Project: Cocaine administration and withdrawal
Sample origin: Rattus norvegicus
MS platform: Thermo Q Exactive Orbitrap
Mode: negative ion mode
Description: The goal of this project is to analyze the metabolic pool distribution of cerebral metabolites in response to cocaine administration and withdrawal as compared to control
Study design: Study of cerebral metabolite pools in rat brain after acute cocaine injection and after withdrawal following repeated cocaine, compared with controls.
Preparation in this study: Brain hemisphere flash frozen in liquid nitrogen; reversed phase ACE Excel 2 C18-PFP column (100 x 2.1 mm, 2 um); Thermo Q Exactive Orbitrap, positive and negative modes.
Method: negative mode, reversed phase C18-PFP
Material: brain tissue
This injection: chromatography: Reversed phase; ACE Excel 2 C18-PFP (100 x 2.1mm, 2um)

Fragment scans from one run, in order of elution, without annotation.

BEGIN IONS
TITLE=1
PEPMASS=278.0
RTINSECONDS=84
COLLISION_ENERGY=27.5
101.0 7
116.0 14
158.2 6
161.0 10
188.0 100
200.1 3
218.0 13
230.2 48
260.0 12
END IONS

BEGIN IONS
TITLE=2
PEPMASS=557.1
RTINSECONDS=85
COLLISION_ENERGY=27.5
188.0 13
230.1 4
278.1 100
END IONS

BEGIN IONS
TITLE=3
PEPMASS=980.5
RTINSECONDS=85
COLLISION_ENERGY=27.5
779.3 8
818.4 28
827.0 7
839.6 28
860.5 23
869.4 18
899.3 100
920.3 39
941.4 47
950.4 23
END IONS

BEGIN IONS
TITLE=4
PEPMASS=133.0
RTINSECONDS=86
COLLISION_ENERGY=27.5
133.1 100
END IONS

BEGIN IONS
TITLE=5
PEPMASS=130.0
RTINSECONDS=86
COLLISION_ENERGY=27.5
130.0 100
END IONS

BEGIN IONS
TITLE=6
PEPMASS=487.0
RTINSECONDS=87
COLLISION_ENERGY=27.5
200.1 3
243.0 100
END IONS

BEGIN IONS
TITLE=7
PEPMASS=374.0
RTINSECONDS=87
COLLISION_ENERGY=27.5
242.2 8
243.1 100
END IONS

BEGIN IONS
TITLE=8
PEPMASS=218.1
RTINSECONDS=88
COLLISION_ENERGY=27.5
88.0 100
146.0 7
END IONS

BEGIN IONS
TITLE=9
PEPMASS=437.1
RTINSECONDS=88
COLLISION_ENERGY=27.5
218.2 100
END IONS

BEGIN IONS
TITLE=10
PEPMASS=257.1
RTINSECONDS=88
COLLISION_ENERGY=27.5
125.0 100
END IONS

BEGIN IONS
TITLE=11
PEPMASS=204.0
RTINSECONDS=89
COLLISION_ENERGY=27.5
159.9 100
161.0 5
END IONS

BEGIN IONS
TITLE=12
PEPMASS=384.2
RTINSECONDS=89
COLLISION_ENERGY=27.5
129.1 8
134.0 4
135.0 100
136.1 5
175.9 21
188.1 28
248.1 70
249.0 7
254.0 15
283.0 6
END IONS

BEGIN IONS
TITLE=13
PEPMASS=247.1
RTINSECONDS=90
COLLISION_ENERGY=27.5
118.0 100
127.9 51
END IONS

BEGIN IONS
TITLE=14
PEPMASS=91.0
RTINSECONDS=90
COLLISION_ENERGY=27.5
59.0 7
71.0 8
89.0 4
90.9 100
END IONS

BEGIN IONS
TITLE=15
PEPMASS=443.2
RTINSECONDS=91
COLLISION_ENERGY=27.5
326.1 80
327.2 13
355.2 11
357.2 22
381.1 45
399.2 59
400.4 19
401.2 100
402.3 20
425.1 24
END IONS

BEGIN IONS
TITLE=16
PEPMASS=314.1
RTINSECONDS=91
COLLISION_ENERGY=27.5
152.0 100
END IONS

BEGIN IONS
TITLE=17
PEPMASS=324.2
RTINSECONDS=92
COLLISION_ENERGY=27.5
162.0 100
162.9 5
END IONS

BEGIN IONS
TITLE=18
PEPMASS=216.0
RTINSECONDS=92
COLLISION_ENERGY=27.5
80.0 17
80.9 11
136.0 100
137.1 7
197.0 3
216.0 8
END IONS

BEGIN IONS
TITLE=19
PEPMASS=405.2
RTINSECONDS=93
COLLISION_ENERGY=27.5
151.9 32
182.9 30
225.1 17
272.1 32
290.0 36
318.1 15
360.1 17
362.1 100
386.3 21
387.0 23
END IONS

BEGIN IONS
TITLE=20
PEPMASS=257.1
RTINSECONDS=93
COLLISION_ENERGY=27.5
151.9 4
167.0 100
168.0 9
209.0 4
END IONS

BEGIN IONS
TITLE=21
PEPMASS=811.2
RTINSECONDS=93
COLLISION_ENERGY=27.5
405.1 100
END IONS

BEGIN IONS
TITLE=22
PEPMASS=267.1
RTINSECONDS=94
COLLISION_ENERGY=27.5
135.1 100
END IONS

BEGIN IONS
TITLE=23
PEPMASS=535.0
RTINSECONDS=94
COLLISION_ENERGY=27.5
267.1 100
END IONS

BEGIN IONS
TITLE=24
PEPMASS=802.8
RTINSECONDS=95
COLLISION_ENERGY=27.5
267.1 57
535.0 100
END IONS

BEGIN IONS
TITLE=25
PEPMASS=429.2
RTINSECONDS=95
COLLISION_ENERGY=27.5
134.9 100
136.1 4
END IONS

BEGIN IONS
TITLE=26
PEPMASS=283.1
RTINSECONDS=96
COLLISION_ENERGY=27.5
151.0 100
152.1 3
END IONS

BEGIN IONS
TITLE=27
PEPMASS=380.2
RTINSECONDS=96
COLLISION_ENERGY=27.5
146.1 5
200.2 2
263.1 5
290.2 3
308.1 100
309.2 11
362.1 22
363.3 3
END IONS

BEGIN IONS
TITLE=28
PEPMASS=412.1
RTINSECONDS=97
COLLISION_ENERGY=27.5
128.0 7
135.0 31
283.0 100
END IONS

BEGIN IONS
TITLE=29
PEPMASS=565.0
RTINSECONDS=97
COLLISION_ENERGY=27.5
282.0 100
END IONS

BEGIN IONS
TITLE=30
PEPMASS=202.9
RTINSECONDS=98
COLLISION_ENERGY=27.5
96.8 4
121.0 4
123.0 49
124.0 3
173.0 100
173.9 5
203.0 8
END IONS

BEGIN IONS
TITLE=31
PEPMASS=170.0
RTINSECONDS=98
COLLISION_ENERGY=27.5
58.1 2
67.0 15
108.1 3
125.1 21
126.0 50
128.0 100
142.0 14
148.1 6
151.0 3
152.0 3
END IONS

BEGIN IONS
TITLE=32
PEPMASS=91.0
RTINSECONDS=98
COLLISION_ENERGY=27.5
59.0 7
70.9 9
88.9 4
90.9 100
END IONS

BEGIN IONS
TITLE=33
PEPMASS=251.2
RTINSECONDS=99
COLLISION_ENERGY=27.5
120.9 17
127.9 3
134.9 100
136.1 8
160.9 4
179.0 3
233.0 9
END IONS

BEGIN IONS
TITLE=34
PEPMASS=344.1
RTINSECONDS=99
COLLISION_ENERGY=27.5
190.1 30
233.9 7
258.0 6
282.2 17
285.2 6
299.1 4
300.1 100
302.0 14
326.0 4
END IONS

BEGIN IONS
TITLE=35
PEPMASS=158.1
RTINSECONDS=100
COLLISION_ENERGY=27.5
115.0 2
116.0 100
158.1 12
END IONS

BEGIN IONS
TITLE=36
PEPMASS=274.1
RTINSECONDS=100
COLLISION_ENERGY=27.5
173.1 10
230.1 100
256.1 2
END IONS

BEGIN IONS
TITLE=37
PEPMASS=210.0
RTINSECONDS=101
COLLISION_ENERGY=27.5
192.0 100
END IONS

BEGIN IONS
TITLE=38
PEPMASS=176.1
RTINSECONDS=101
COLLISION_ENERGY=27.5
113.0 1
115.1 1
129.1 6
130.9 1
132.6 2
146.9 1
148.1 7
149.1 2
157.0 1
176.0 100
END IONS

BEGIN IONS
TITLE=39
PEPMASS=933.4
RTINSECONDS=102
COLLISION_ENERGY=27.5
743.4 7
744.3 3
897.5 5
898.4 3
915.4 100
916.4 41
END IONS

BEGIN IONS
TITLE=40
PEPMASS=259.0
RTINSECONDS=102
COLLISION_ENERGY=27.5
187.1 6
197.0 6
215.1 12
241.0 100
END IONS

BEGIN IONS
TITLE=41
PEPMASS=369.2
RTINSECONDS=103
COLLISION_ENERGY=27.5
181.1 17
199.1 58
202.1 63
243.1 61
249.0 17
261.1 45
271.1 21
279.1 20
296.2 11
352.0 100
END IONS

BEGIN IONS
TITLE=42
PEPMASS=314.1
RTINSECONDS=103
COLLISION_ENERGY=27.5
270.0 100
END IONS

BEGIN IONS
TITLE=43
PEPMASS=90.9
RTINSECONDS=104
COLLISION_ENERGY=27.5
59.0 6
71.0 10
88.9 4
91.0 100
END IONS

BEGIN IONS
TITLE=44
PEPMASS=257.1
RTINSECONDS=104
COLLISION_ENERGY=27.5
100.0 7
123.9 13
125.0 100
167.1 28
194.0 8
196.1 16
214.1 17
238.1 28
239.1 6
240.1 36
END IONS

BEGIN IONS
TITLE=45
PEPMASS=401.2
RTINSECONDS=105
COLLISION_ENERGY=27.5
194.0 49
195.2 6
238.2 2
356.1 100
357.2 14
368.1 2
371.0 3
382.2 3
383.1 4
END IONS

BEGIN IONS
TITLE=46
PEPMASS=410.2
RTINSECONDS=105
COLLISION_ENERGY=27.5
229.1 5
273.1 7
290.0 100
349.2 5
375.1 2
392.0 17
393.1 83
END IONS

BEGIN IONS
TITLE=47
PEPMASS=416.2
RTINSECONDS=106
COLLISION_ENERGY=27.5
125.0 100
158.0 7
176.1 8
218.0 6
223.0 6
230.1 29
290.0 25
373.1 32
374.1 33
399.0 13
END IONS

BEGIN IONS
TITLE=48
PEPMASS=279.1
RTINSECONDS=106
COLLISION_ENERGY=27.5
144.0 6
159.9 100
235.0 6
261.1 7
END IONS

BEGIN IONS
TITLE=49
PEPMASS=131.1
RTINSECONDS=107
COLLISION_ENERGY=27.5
85.0 18
86.0 1
87.0 1
103.1 1
113.0 1
131.0 100
END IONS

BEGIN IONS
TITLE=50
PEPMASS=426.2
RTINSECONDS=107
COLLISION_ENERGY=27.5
134.9 100
136.0 9
157.9 13
176.0 5
218.1 7
230.0 21
290.1 57
291.2 7
347.0 8
384.2 20
END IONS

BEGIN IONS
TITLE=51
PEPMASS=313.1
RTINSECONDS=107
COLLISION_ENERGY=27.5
231.0 26
232.9 100
234.1 15
END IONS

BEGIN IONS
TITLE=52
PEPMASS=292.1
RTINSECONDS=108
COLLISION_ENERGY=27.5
101.0 6
130.0 13
161.0 7
172.2 4
202.0 100
214.1 3
232.0 10
244.0 40
274.1 8
END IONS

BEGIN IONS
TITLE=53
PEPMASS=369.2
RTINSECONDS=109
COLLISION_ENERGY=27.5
169.2 8
181.0 11
199.0 39
202.1 35
243.1 30
249.0 12
261.1 23
271.0 11
279.0 11
352.1 100
END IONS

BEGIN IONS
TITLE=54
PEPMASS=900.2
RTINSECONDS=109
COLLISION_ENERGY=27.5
427.3 14
517.1 29
605.3 2
607.1 100
END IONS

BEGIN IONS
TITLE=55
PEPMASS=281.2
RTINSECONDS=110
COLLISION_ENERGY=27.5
135.0 100
136.0 6
191.1 7
201.1 3
231.1 2
249.1 7
263.1 5
END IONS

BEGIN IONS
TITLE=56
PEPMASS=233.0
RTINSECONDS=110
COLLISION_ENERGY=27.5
80.9 3
153.0 100
154.0 2
END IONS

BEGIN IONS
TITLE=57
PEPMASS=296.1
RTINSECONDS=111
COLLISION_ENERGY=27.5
133.0 9
150.0 100
151.0 7
164.1 4
191.1 4
206.0 12
264.1 6
278.1 4
END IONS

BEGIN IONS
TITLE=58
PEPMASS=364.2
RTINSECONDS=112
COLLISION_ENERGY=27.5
217.1 3
277.1 100
278.1 7
END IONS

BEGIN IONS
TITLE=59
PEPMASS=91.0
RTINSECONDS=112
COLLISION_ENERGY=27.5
58.9 5
71.0 8
89.0 4
90.9 100
END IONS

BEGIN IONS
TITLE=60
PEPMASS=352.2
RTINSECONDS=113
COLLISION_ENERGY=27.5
308.0 100
309.1 9
334.1 5
END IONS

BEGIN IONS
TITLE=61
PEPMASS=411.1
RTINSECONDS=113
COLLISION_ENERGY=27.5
127.9 100
133.9 82
281.0 4
282.0 16
289.9 2
367.2 3
392.0 3
393.1 2
END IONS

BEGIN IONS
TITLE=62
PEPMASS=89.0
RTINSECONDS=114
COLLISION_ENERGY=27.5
88.0 6
88.9 100
END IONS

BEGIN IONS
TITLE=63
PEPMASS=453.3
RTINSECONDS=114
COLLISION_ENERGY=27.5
187.0 2
195.0 2
213.1 2
221.1 5
231.1 100
232.2 7
337.2 6
343.2 4
434.2 6
435.1 7
END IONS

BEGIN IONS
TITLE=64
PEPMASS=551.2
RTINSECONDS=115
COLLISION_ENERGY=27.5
389.1 100
390.2 20
532.2 2
END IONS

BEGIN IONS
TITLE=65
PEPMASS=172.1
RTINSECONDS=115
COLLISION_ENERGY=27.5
73.0 3
154.0 100
172.2 23
END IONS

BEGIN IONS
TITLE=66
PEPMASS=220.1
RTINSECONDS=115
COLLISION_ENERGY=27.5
128.0 34
148.0 6
172.0 100
175.1 13
176.0 20
END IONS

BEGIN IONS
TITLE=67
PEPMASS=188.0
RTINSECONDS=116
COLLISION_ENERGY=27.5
100.0 9
116.0 27
126.0 5
143.1 6
144.0 100
170.0 4
187.9 7
END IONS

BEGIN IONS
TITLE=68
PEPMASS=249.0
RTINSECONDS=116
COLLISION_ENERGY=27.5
134.9 100
136.0 3
191.0 2
END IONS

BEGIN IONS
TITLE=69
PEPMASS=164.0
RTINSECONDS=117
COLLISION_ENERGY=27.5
72.0 2
147.0 100
164.1 40
END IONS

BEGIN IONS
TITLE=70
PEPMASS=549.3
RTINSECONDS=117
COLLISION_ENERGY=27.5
190.1 35
192.1 13
196.1 24
310.1 24
352.0 58
353.1 13
354.1 51
358.2 68
387.0 100
388.1 13
END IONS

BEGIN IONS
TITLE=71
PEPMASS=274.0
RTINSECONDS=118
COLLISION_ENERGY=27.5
192.0 8
194.1 100
195.1 5
END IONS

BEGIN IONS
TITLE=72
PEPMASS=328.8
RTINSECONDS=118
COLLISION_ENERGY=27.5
164.0 100
284.0 3
END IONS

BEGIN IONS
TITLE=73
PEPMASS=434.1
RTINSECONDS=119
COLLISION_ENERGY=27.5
192.1 34
193.1 4
241.0 100
242.0 6
354.2 62
355.2 9
416.2 2
END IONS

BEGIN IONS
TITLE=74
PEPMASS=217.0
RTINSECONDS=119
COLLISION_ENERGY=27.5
79.9 6
80.9 17
97.0 3
137.1 100
138.0 9
199.1 4
217.0 7
END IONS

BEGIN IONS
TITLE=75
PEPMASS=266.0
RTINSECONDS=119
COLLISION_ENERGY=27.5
134.0 100
222.1 2
END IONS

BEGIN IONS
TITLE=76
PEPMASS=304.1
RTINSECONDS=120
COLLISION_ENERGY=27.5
161.1 2
222.0 19
224.0 100
225.2 11
END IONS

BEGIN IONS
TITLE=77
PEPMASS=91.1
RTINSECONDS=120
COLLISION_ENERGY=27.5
59.0 7
70.9 9
89.0 4
90.9 100
END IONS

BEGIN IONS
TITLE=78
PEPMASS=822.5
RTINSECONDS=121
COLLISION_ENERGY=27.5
627.1 15
656.1 22
680.3 20
725.3 33
791.1 36
792.2 14
799.5 16
803.2 22
804.2 100
805.1 32
END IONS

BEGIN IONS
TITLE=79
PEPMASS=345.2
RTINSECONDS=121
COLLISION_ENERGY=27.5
263.1 19
265.0 100
266.1 15
END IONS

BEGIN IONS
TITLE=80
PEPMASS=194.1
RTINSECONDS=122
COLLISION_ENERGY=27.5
105.0 4
121.0 12
148.9 100
149.9 11
151.0 6
166.0 8
174.9 7
177.8 4
179.1 33
194.1 61
END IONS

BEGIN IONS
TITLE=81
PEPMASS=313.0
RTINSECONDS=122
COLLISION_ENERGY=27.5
233.0 100
234.2 20
268.0 3
END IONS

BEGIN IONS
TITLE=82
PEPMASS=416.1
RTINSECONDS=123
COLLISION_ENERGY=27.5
206.0 5
223.1 9
292.1 100
336.1 51
354.1 8
355.0 5
372.1 10
381.2 6
397.9 16
399.1 37
END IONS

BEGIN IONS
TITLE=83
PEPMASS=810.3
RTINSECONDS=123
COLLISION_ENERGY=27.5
254.0 10
272.0 42
273.1 3
457.2 100
458.2 14
537.1 20
538.2 4
681.2 3
792.1 14
793.3 8
END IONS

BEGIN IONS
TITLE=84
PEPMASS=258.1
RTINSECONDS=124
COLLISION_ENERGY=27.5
81.0 8
178.1 100
179.0 12
END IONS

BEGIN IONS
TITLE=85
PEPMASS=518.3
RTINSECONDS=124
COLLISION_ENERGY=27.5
194.0 100
195.1 2
END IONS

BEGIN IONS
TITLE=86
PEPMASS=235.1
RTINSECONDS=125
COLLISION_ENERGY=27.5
73.9 9
160.0 100
160.9 4
191.0 49
192.0 3
END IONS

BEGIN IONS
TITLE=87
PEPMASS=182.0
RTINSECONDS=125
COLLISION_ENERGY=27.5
138.0 100
139.1 5
END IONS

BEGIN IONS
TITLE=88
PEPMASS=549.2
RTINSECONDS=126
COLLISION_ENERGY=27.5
190.0 34
192.1 19
196.1 23
310.1 16
343.1 19
352.1 41
353.4 17
354.2 78
358.1 100
387.0 90
END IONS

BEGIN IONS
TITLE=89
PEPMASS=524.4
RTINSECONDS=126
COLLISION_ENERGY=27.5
345.2 47
362.3 41
363.1 57
452.3 25
479.2 39
481.2 30
505.0 93
506.0 100
507.4 80
514.3 41
END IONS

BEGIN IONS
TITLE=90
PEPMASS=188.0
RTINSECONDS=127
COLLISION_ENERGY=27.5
144.1 100
END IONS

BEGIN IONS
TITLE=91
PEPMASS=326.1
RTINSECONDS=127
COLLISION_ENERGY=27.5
161.0 3
164.1 17
206.1 2
236.1 100
266.0 5
278.1 51
308.1 4
END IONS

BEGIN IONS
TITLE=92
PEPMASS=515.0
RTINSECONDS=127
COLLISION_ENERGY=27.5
144.1 2
164.1 5
187.9 100
236.1 14
278.1 5
326.1 78
END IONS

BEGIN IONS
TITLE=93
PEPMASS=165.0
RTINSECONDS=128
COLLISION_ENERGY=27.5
147.0 100
148.0 3
165.1 14
END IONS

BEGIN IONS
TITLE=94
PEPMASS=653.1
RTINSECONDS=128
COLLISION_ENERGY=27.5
236.1 20
260.1 2
278.0 9
326.0 100
END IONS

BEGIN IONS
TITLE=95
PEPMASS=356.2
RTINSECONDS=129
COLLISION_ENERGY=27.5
194.1 100
END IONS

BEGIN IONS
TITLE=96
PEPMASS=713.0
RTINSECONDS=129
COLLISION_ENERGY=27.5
356.1 100
END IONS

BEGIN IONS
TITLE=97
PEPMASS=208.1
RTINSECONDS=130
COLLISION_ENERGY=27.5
119.0 4
119.9 19
121.0 11
145.0 4
146.1 8
163.3 5
164.0 100
189.0 4
190.1 7
END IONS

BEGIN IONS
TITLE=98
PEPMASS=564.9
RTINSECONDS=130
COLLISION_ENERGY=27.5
194.1 5
356.2 100
END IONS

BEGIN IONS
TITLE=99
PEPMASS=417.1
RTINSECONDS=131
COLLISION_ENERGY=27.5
207.2 8
208.1 100
END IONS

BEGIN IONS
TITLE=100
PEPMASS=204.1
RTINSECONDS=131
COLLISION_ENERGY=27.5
116.0 24
142.0 14
158.0 77
159.0 51
160.1 8
186.0 100
187.0 5
204.0 6
END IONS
